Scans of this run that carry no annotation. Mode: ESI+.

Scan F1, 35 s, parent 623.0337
{289.941, 9} {331.956, 9} {373.961, 6} {393.967, 11} {413.978, 8} {415.972, 15} {455.986, 14} {475.997, 8} {477.987, 35} {540.007, 70} {541.006, 12} {558.015, 13} {623.029, 100}

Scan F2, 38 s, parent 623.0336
{274.940, 7} {393.973, 7} {415.970, 9} {475.997, 8} {477.989, 23} {540.004, 79} {541.005, 7} {558.019, 18} {602.018, 7} {623.032, 100}

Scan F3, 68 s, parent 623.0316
{167.941, 4} {183.011, 5} {188.011, 6} {245.940, 4} {247.938, 4} {267.944, 6} {267.971, 4} {288.983, 4} {289.940, 12} {331.959, 4} {332.942, 4} {336.957, 6} {351.967, 6} {353.951, 5} {393.963, 19} {411.998, 3} {413.982, 10} {415.973, 5} {452.424, 5} {455.980, 14} {456.024, 9} {457.973, 5} {458.223, 4} {475.026, 5} {476.002, 7} {476.259, 4} {477.989, 31} {496.000, 5} {498.986, 4} {521.008, 4} {540.004, 80} {541.009, 7} {558.015, 32} {562.234, 3} {602.022, 4} {623.035, 100}

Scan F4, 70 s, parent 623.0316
{123.994, 4} {186.015, 6} {247.931, 5} {271.004, 5} {290.927, 5} {292.962, 5} {307.948, 4} {310.992, 5} {329.955, 8} {331.952, 6} {351.951, 6} {352.952, 6} {391.985, 6} {393.968, 18} {411.986, 5} {413.966, 8} {415.990, 12} {416.962, 6} {434.959, 5} {455.992, 10} {457.978, 4} {469.817, 5} {475.982, 9} {477.987, 32} {519.988, 4} {540.005, 93} {540.999, 9} {542.004, 4} {558.017, 26} {585.665, 5} {623.029, 100}

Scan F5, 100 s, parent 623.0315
{224.980, 4} {226.986, 4} {246.922, 4} {287.961, 4} {311.946, 5} {331.951, 10} {332.959, 4} {333.949, 4} {349.968, 5} {351.968, 4} {353.960, 11} {371.978, 5} {391.984, 6} {395.971, 4} {396.004, 4} {396.953, 4} {413.972, 5} {415.965, 10} {455.546, 3} {455.986, 4} {457.986, 7} {475.983, 8} {476.990, 6} {477.988, 22} {478.994, 4} {480.777, 5} {496.003, 5} {516.848, 4} {518.985, 3} {539.013, 3} {540.006, 79} {541.003, 11} {558.013, 22} {559.019, 7} {560.042, 6} {623.030, 100}

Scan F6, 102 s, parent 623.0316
{125.003, 4} {195.909, 3} {204.972, 4} {229.955, 5} {289.941, 10} {306.939, 6} {331.953, 27} {333.953, 4} {341.090, 4} {351.956, 4} {353.953, 5} {371.983, 3} {393.970, 10} {404.808, 4} {413.994, 5} {415.974, 7} {454.031, 4} {455.986, 6} {457.977, 5} {467.157, 4} {475.998, 8} {476.044, 4} {477.987, 17} {478.992, 9} {496.004, 4} {540.008, 76} {541.006, 15} {541.816, 4} {542.020, 5} {549.847, 4} {558.014, 34} {602.002, 4} {623.032, 100}

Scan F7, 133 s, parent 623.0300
{168.008, 6} {268.989, 3} {269.936, 3} {287.944, 6} {291.935, 4} {309.948, 5} {331.950, 4} {333.945, 3} {351.958, 5} {381.940, 3} {393.976, 5} {413.975, 6} {415.980, 8} {455.993, 22} {475.998, 12} {476.983, 4} {477.983, 22} {478.968, 4} {502.425, 4} {509.045, 3} {510.735, 3} {540.006, 71} {541.007, 4} {558.020, 19} {623.031, 100}

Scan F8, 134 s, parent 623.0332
{97.999, 6} {168.011, 5} {208.960, 5} {212.919, 6} {250.906, 5} {267.940, 13} {288.985, 5} {289.940, 6} {290.919, 7} {311.945, 5} {331.952, 11} {332.940, 5} {333.951, 6} {351.956, 8} {371.962, 7} {393.971, 20} {394.016, 5} {394.889, 5} {413.977, 11} {415.975, 5} {442.990, 5} {455.991, 12} {457.978, 7} {472.922, 5} {475.998, 13} {477.991, 29} {478.991, 7} {484.828, 5} {495.028, 5} {540.008, 85} {541.030, 5} {558.023, 26} {558.082, 5} {559.021, 7} {602.030, 8} {623.031, 100}

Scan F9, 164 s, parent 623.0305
{103.005, 4} {168.975, 5} {206.966, 3} {292.929, 5} {310.992, 5} {311.948, 5} {327.968, 3} {331.949, 5} {332.876, 4} {336.956, 4} {351.966, 10} {352.938, 3} {353.957, 5} {354.172, 5} {374.191, 4} {393.971, 11} {395.952, 5} {401.208, 4} {411.977, 4} {413.975, 11} {414.978, 4} {415.983, 5} {433.878, 4} {455.011, 5} {455.992, 8} {457.981, 5} {472.255, 4} {475.995, 12} {477.989, 21} {478.986, 6} {504.843, 5} {540.007, 96} {540.072, 5} {540.985, 4} {558.016, 13} {623.033, 100}

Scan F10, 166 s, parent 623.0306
{125.988, 6} {268.818, 3} {269.935, 4} {287.944, 4} {290.921, 7} {308.940, 4} {311.952, 3} {329.956, 5} {331.986, 4} {332.940, 5} {341.983, 4} {352.945, 4} {353.950, 7} {354.930, 6} {361.411, 3} {363.046, 4} {371.972, 4} {376.857, 4} {393.972, 9} {413.985, 12} {415.794, 3} {415.971, 12} {416.948, 3} {435.715, 4} {455.989, 12} {475.986, 8} {477.006, 3} {477.991, 29} {493.989, 3} {498.977, 4} {538.004, 5} {540.003, 61} {541.002, 3} {558.019, 20} {602.027, 8} {623.028, 100}

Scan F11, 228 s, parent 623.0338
{186.964, 6} {189.005, 5} {225.930, 5} {245.942, 7} {248.915, 6} {267.940, 5} {287.954, 5} {289.936, 5} {291.939, 14} {310.989, 4} {331.955, 5} {331.977, 6} {333.952, 7} {351.964, 8} {353.981, 5} {368.855, 5} {373.960, 5} {392.004, 4} {393.969, 11} {394.971, 5} {413.974, 8} {415.961, 5} {433.984, 8} {439.415, 5} {452.863, 5} {453.383, 5} {455.986, 21} {475.994, 14} {477.988, 33} {509.904, 5} {540.004, 68} {541.004, 6} {544.475, 5} {558.016, 34} {559.010, 4} {623.034, 100}

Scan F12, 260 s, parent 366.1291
{106.064, 42} {114.037, 25} {115.013, 8} {115.042, 8} {116.030, 9} {116.075, 8} {146.060, 11} {160.042, 100} {161.041, 9} {163.087, 15} {172.858, 8} {173.074, 9} {178.086, 16} {182.027, 11} {185.069, 11} {198.065, 8} {201.065, 29} {205.107, 8} {213.065, 21} {215.056, 10} {216.066, 9} {217.063, 24} {219.082, 12} {223.105, 15} {232.076, 8} {250.939, 15} {251.121, 11} {259.069, 33} {266.972, 10} {301.852, 8} {316.077, 9} {327.170, 8} {333.091, 34} {334.088, 9} {357.227, 9} {363.204, 8}

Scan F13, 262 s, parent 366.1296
{106.065, 40} {107.070, 11} {114.038, 71} {115.041, 6} {116.046, 6} {118.066, 12} {146.060, 6} {157.076, 6} {158.058, 10} {160.042, 100} {161.049, 10} {161.073, 9} {162.046, 6} {172.043, 11} {173.074, 26} {174.054, 8} {178.087, 30} {200.038, 8} {201.064, 49} {202.070, 13} {206.087, 6} {213.064, 26} {214.078, 8} {217.066, 14} {218.081, 7} {222.089, 6} {233.092, 16} {249.095, 6} {259.073, 30} {261.098, 7} {279.106, 8} {287.082, 18} {289.098, 10} {299.102, 6} {333.091, 35} {334.092, 12}

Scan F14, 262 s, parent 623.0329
{147.104, 6} {188.028, 5} {208.969, 7} {210.914, 5} {226.972, 6} {227.984, 5} {245.153, 7} {269.940, 5} {289.940, 5} {310.019, 6} {310.993, 9} {328.832, 5} {333.949, 8} {350.940, 5} {351.963, 10} {353.968, 6} {373.958, 11} {391.975, 9} {393.968, 20} {397.351, 8} {413.976, 19} {415.969, 9} {416.050, 5} {455.992, 25} {456.974, 6} {475.991, 15} {477.993, 25} {479.002, 6} {534.776, 6} {540.006, 76} {541.007, 7} {556.867, 6} {558.020, 30} {565.802, 6} {570.733, 5} {623.033, 100}

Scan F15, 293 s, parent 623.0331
{145.995, 6} {155.973, 6} {157.097, 5} {177.117, 5} {202.916, 7} {204.975, 6} {212.925, 7} {229.982, 7} {231.178, 7} {245.944, 6} {268.927, 6} {287.949, 8} {288.951, 7} {329.955, 6} {331.994, 5} {353.018, 5} {354.945, 8} {379.991, 7} {393.973, 11} {402.887, 6} {413.972, 6} {415.966, 15} {455.988, 11} {457.987, 5} {475.998, 9} {477.992, 25} {478.108, 7} {478.978, 8} {508.451, 6} {521.027, 7} {528.684, 5} {539.542, 5} {540.005, 69} {541.998, 5} {558.018, 32} {623.027, 100}

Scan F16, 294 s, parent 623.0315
{164.960, 6} {181.095, 5} {189.962, 4} {245.936, 7} {269.935, 9} {274.935, 11} {292.075, 5} {322.955, 7} {331.944, 5} {343.013, 5} {351.964, 14} {358.885, 4} {360.857, 5} {373.974, 5} {375.963, 5} {380.806, 5} {393.970, 13} {413.974, 15} {414.951, 4} {415.970, 6} {438.809, 6} {445.314, 5} {455.982, 11} {457.933, 4} {475.991, 14} {477.000, 6} {477.981, 12} {484.069, 5} {495.999, 5} {497.997, 5} {540.008, 94} {552.786, 6} {558.018, 20} {559.037, 8} {560.020, 6} {623.031, 100}

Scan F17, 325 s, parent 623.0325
{123.997, 10} {138.061, 7} {139.007, 8} {143.118, 8} {160.042, 8} {169.016, 8} {206.964, 8} {274.929, 10} {287.123, 8} {290.934, 7} {308.091, 9} {331.969, 11} {339.069, 7} {351.962, 7} {363.233, 7} {393.300, 9} {393.966, 20} {393.995, 9} {412.919, 11} {413.975, 15} {415.977, 13} {433.794, 8} {455.681, 7} {455.991, 13} {457.999, 8} {467.881, 9} {475.987, 13} {477.990, 35} {519.297, 7} {540.012, 61} {540.101, 10} {541.027, 7} {558.009, 15} {570.511, 9} {605.009, 8} {623.034, 100}

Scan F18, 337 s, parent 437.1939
{175.027, 7} {203.003, 15} {222.940, 9} {250.086, 8} {253.136, 5} {268.834, 8} {269.185, 5} {287.015, 5} {302.899, 10} {306.130, 5} {318.905, 7} {324.814, 8} {326.163, 10} {330.874, 5} {338.034, 9} {339.843, 7} {349.231, 7} {358.971, 6} {362.364, 9} {437.192, 100}

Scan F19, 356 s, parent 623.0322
{164.922, 7} {207.109, 7} {212.918, 8} {229.912, 7} {243.137, 8} {266.922, 8} {287.926, 8} {292.918, 8} {293.154, 9} {305.094, 7} {319.921, 7} {343.383, 9} {362.026, 7} {380.822, 8} {391.972, 7} {393.985, 14} {399.072, 8} {413.971, 13} {424.796, 7} {437.192, 27} {443.879, 6} {455.976, 7} {460.100, 9} {469.561, 6} {475.202, 9} {475.993, 18} {477.980, 16} {478.102, 7} {494.007, 6} {520.982, 6} {540.007, 65} {558.020, 21} {559.022, 9} {562.279, 9} {567.267, 8} {623.035, 100}

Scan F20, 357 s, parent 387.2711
{101.059, 7} {124.122, 5} {136.086, 7} {152.975, 10} {251.126, 9} {267.950, 9} {281.053, 6} {282.284, 6} {282.933, 5} {305.198, 12} {371.255, 10} {375.003, 5} {383.194, 5} {387.269, 100}

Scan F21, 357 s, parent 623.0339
{123.996, 9} {143.082, 14} {149.983, 8} {174.980, 9} {199.114, 11} {203.140, 11} {212.912, 10} {243.939, 9} {245.153, 11} {258.185, 9} {289.941, 15} {308.941, 9} {333.949, 21} {337.106, 11} {352.940, 8} {386.714, 12} {393.970, 16} {411.982, 17} {413.975, 17} {416.949, 8} {437.193, 18} {455.992, 16} {457.001, 10} {457.976, 10} {469.916, 9} {473.325, 9} {475.984, 12} {477.000, 15} {477.992, 30} {478.041, 12} {540.008, 91} {541.010, 15} {558.017, 11} {558.059, 11} {559.843, 8} {623.032, 100}

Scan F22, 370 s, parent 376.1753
{91.063, 5} {105.032, 48} {107.040, 7} {121.062, 8} {127.978, 7} {128.965, 8} {149.061, 100} {149.138, 6} {150.065, 12} {175.025, 8} {193.131, 7} {202.950, 6} {239.847, 7} {246.917, 5} {282.832, 7} {288.984, 7} {301.928, 7} {304.792, 6} {334.907, 5} {355.108, 5} {374.235, 6}

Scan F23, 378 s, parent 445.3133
{109.100, 10} {149.057, 10} {155.081, 8} {155.901, 8} {191.011, 7} {217.066, 6} {221.910, 5} {223.099, 8} {230.015, 8} {234.065, 7} {237.000, 9} {241.990, 8} {259.895, 6} {260.785, 6} {272.967, 8} {282.855, 7} {290.018, 10} {296.154, 9} {315.190, 10} {323.856, 10} {325.045, 9} {325.147, 7} {327.786, 6} {331.120, 8} {333.852, 6} {369.035, 5} {371.081, 8} {371.425, 8} {443.103, 6} {445.319, 100}

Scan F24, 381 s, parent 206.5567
{81.038, 7} {105.034, 100} {106.036, 14} {107.054, 4} {109.976, 5} {117.961, 9} {118.985, 8} {144.994, 5} {146.975, 5} {150.104, 6} {150.983, 10} {160.049, 4} {160.992, 11} {165.109, 4} {167.953, 3} {176.998, 5} {178.997, 6} {179.116, 4} {187.097, 6} {194.948, 4} {197.013, 15} {197.085, 6} {202.012, 12}

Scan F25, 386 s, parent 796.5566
{133.063, 8} {143.086, 10} {151.978, 13} {158.105, 12} {184.073, 25} {184.098, 10} {191.103, 16} {226.899, 9} {227.165, 13} {272.992, 14} {351.959, 15} {357.207, 9} {360.875, 11} {425.019, 11} {428.770, 9} {467.149, 12} {509.063, 10} {512.837, 9} {556.333, 9} {594.415, 17} {612.925, 12} {629.301, 11} {632.002, 15} {652.847, 16} {662.327, 14} {667.384, 9} {674.303, 18} {681.749, 14} {715.729, 11} {719.761, 9} {726.364, 15} {726.956, 9} {727.017, 13} {734.326, 11} {794.346, 100} {796.552, 61}

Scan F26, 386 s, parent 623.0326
{129.075, 13} {215.160, 12} {216.915, 8} {236.980, 7} {251.085, 10} {309.939, 8} {311.239, 8} {322.201, 9} {334.114, 8} {345.047, 11} {351.959, 14} {353.952, 8} {393.372, 14} {393.968, 22} {395.963, 8} {414.958, 9} {415.975, 11} {436.976, 8} {442.306, 10} {455.992, 15} {457.987, 8} {475.997, 19} {477.990, 35} {492.085, 9} {497.714, 10} {516.927, 13} {524.924, 9} {528.961, 12} {532.510, 8} {540.003, 85} {545.971, 8} {550.007, 9} {558.015, 10} {596.400, 11} {602.958, 9} {623.032, 100}

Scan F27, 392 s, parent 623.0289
{103.017, 10} {136.080, 8} {165.949, 17} {173.094, 13} {217.969, 8} {284.178, 11} {293.157, 9} {307.972, 10} {308.896, 11} {353.948, 11} {370.090, 8} {393.986, 9} {395.955, 16} {413.969, 11} {415.980, 25} {416.032, 13} {424.130, 17} {437.965, 8} {455.988, 14} {456.980, 9} {457.985, 16} {468.080, 8} {475.987, 9} {477.995, 12} {478.045, 10} {478.995, 10} {479.656, 13} {496.002, 18} {518.886, 8} {540.009, 85} {546.743, 8} {558.010, 32} {561.225, 14} {603.034, 12} {621.424, 8} {623.031, 100}

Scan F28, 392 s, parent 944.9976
{221.127, 40} {284.921, 28} {364.996, 23} {365.162, 25} {371.113, 38} {389.180, 20} {436.180, 31} {443.695, 27} {458.936, 41} {469.251, 24} {525.696, 23} {529.270, 51} {554.606, 26} {592.821, 34} {646.724, 32} {695.808, 20} {726.555, 30} {749.702, 37} {773.509, 22} {774.730, 31} {776.608, 24} {799.776, 21} {806.615, 20} {810.314, 25} {817.603, 20} {830.776, 20} {848.056, 22} {856.866, 24} {859.485, 26} {859.674, 20} {901.208, 23} {906.007, 25} {906.955, 32} {922.002, 23} {923.922, 23} {945.005, 100}

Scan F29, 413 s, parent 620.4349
{118.074, 13} {125.094, 16} {133.063, 16} {147.078, 14} {165.092, 15} {179.146, 12} {197.043, 14} {226.963, 11} {256.943, 14} {285.957, 13} {320.254, 14} {333.944, 11} {338.131, 12} {373.965, 21} {377.238, 12} {393.966, 21} {413.970, 15} {435.992, 13} {439.720, 16} {443.128, 11} {448.834, 11} {455.991, 20} {457.984, 23} {475.990, 23} {477.996, 77} {499.093, 14} {503.775, 13} {509.364, 16} {519.710, 12} {540.004, 100} {540.251, 12} {541.002, 15} {558.012, 29} {574.246, 11} {604.562, 12} {620.440, 13}

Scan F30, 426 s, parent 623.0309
{101.993, 8} {103.052, 7} {164.073, 9} {234.999, 7} {243.099, 7} {251.145, 6} {260.008, 6} {275.032, 8} {290.012, 7} {311.019, 7} {311.942, 9} {320.060, 7} {351.960, 12} {365.139, 33} {380.081, 8} {393.971, 14} {411.187, 9} {413.976, 19} {415.977, 8} {429.327, 8} {435.750, 8} {439.914, 8} {454.123, 7} {455.995, 13} {457.996, 8} {475.998, 15} {477.993, 34} {493.758, 7} {512.830, 7} {540.009, 100} {541.008, 8} {557.039, 7} {558.021, 22} {567.958, 7} {573.792, 7} {623.030, 68}

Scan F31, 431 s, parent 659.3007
{163.075, 5} {177.109, 5} {179.014, 6} {181.109, 7} {205.054, 4} {247.110, 5} {258.036, 5} {259.161, 5} {303.186, 8} {323.036, 6} {336.887, 5} {343.921, 5} {357.745, 4} {365.136, 100} {366.131, 25} {367.139, 5} {373.048, 6} {379.207, 5} {381.272, 6} {394.319, 4} {415.166, 8} {418.037, 6} {425.394, 6} {429.028, 4} {437.246, 5} {439.236, 5} {442.807, 4} {445.871, 5} {447.983, 7} {456.334, 5} {480.440, 4} {491.223, 6} {523.831, 10} {551.328, 5} {584.832, 5} {656.412, 5}

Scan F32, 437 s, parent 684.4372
{150.085, 6} {165.087, 5} {168.143, 5} {172.127, 7} {191.016, 6} {225.013, 7} {265.269, 8} {325.087, 7} {341.375, 5} {356.934, 6} {361.180, 8} {391.425, 6} {412.671, 6} {418.724, 8} {487.052, 5} {495.788, 9} {519.792, 4} {533.226, 7} {547.287, 9} {552.330, 5} {552.911, 5} {567.353, 5} {586.760, 5} {608.405, 7} {609.395, 6} {612.176, 6} {621.287, 6} {621.612, 4} {627.235, 7} {633.342, 6} {650.792, 5} {658.580, 6} {664.455, 10} {668.741, 6} {684.436, 100}

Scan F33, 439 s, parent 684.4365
{87.044, 13} {148.092, 22} {207.072, 12} {243.121, 15} {258.924, 15} {296.098, 10} {314.129, 14} {324.151, 11} {339.194, 16} {372.218, 14} {381.333, 10} {405.168, 14} {406.215, 13} {422.097, 14} {465.272, 13} {495.253, 14} {496.272, 16} {496.406, 11} {499.086, 17} {499.942, 11} {503.100, 11} {503.503, 17} {512.935, 14} {544.211, 21} {551.363, 12} {552.341, 19} {565.332, 13} {568.959, 12} {569.030, 11} {608.395, 10} {609.412, 12} {616.998, 12} {625.935, 12} {664.449, 13} {665.489, 13} {684.434, 100}

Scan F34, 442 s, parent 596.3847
{184.076, 4} {191.108, 4} {195.124, 4} {201.068, 5} {201.103, 5} {210.963, 4} {235.129, 4} {239.129, 5} {266.045, 5} {281.145, 4} {313.163, 5} {318.118, 5} {318.804, 4} {329.410, 6} {330.923, 6} {331.168, 4} {341.158, 7} {349.296, 5} {388.781, 6} {411.229, 4} {412.021, 4} {425.167, 4} {450.929, 8} {456.285, 4} {458.219, 5} {495.037, 6} {497.672, 4} {502.970, 4} {522.501, 7} {523.324, 4} {524.129, 4} {525.005, 4} {535.283, 5} {561.269, 4} {562.896, 4} {596.387, 100}

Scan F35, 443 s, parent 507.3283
{155.078, 5} {167.064, 8} {172.987, 9} {187.112, 8} {195.095, 7} {199.103, 5} {212.039, 10} {227.059, 5} {256.270, 6} {265.274, 6} {267.004, 9} {286.104, 8} {291.236, 6} {304.062, 7} {321.932, 8} {340.207, 6} {342.260, 7} {358.858, 6} {385.017, 6} {400.908, 6} {418.970, 5} {430.318, 5} {445.243, 7} {453.654, 10} {456.471, 8} {458.829, 6} {478.323, 7} {507.328, 100}

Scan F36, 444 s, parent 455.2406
{109.101, 7} {113.058, 6} {119.090, 6} {125.094, 7} {131.082, 4} {139.072, 6} {149.062, 6} {157.089, 8} {161.096, 6} {167.065, 7} {178.138, 6} {184.067, 5} {193.896, 6} {193.991, 6} {199.058, 6} {209.025, 5} {221.115, 6} {222.119, 6} {223.082, 6} {227.036, 6} {248.024, 5} {262.790, 5} {263.134, 8} {279.805, 6} {283.985, 9} {294.883, 4} {309.893, 6} {311.253, 6} {315.856, 5} {321.965, 5} {330.082, 7} {357.228, 6} {357.872, 5} {394.676, 5} {453.259, 10} {455.238, 100}

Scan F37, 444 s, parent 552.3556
{115.960, 11} {133.968, 23} {155.007, 8} {176.919, 8} {177.129, 8} {203.960, 8} {235.127, 7} {235.895, 10} {241.019, 9} {243.940, 8} {247.958, 9} {251.123, 11} {265.269, 9} {274.908, 7} {289.212, 8} {309.072, 10} {310.060, 9} {315.086, 7} {316.203, 7} {319.930, 9} {337.119, 10} {344.792, 9} {394.091, 9} {429.700, 14} {431.075, 9} {431.227, 8} {443.821, 9} {464.374, 8} {465.237, 7} {470.977, 16} {481.004, 11} {491.255, 9} {493.375, 8} {514.809, 8} {549.395, 11} {552.354, 100}

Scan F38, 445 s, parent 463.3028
{142.074, 7} {158.939, 9} {164.093, 7} {171.058, 6} {178.039, 7} {183.022, 9} {198.084, 9} {214.891, 5} {225.043, 5} {237.997, 6} {239.088, 9} {246.992, 11} {256.008, 7} {274.007, 8} {294.128, 6} {306.840, 5} {342.895, 7} {371.212, 9} {372.804, 9} {382.741, 7} {403.192, 6} {405.214, 8} {431.203, 8} {449.172, 7} {463.304, 100}

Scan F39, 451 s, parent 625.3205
{83.049, 6} {119.088, 6} {134.972, 5} {163.074, 9} {171.973, 5} {184.961, 5} {191.109, 28} {207.073, 5} {209.135, 6} {213.111, 5} {232.980, 5} {242.283, 5} {251.124, 22} {255.165, 6} {265.284, 5} {296.934, 5} {373.966, 6} {375.945, 5} {383.259, 5} {417.050, 5} {446.116, 7} {455.990, 10} {468.822, 6} {477.996, 10} {481.058, 5} {508.038, 6} {536.451, 6} {540.000, 14} {541.036, 7} {549.842, 7} {563.823, 5} {565.290, 12} {566.312, 10} {622.031, 100} {623.031, 45} {625.316, 21}

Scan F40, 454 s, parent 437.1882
{161.103, 6} {169.018, 6} {181.097, 7} {210.145, 11} {211.095, 7} {211.154, 6} {235.903, 7} {241.199, 8} {266.076, 23} {267.079, 6} {271.079, 6} {279.082, 7} {294.107, 11} {304.103, 5} {305.100, 29} {306.100, 20} {307.113, 100} {308.120, 13} {309.131, 18} {325.125, 41} {337.092, 8} {341.121, 6} {353.138, 6} {355.134, 8} {357.120, 7} {373.155, 10} {391.163, 11} {395.037, 7} {396.174, 6} {409.174, 9} {412.179, 7} {414.171, 67} {415.182, 6} {432.187, 12} {433.184, 8} {435.468, 6}

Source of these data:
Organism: Homo sapiens
MS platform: maXis
Method: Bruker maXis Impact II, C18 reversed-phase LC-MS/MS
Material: sputum
Clinical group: cystic fibrosis
Extract: ethyl acetate and methanol
Study: Longitudinal CF Sputum Samples
Tags: Cystic Fibrosis
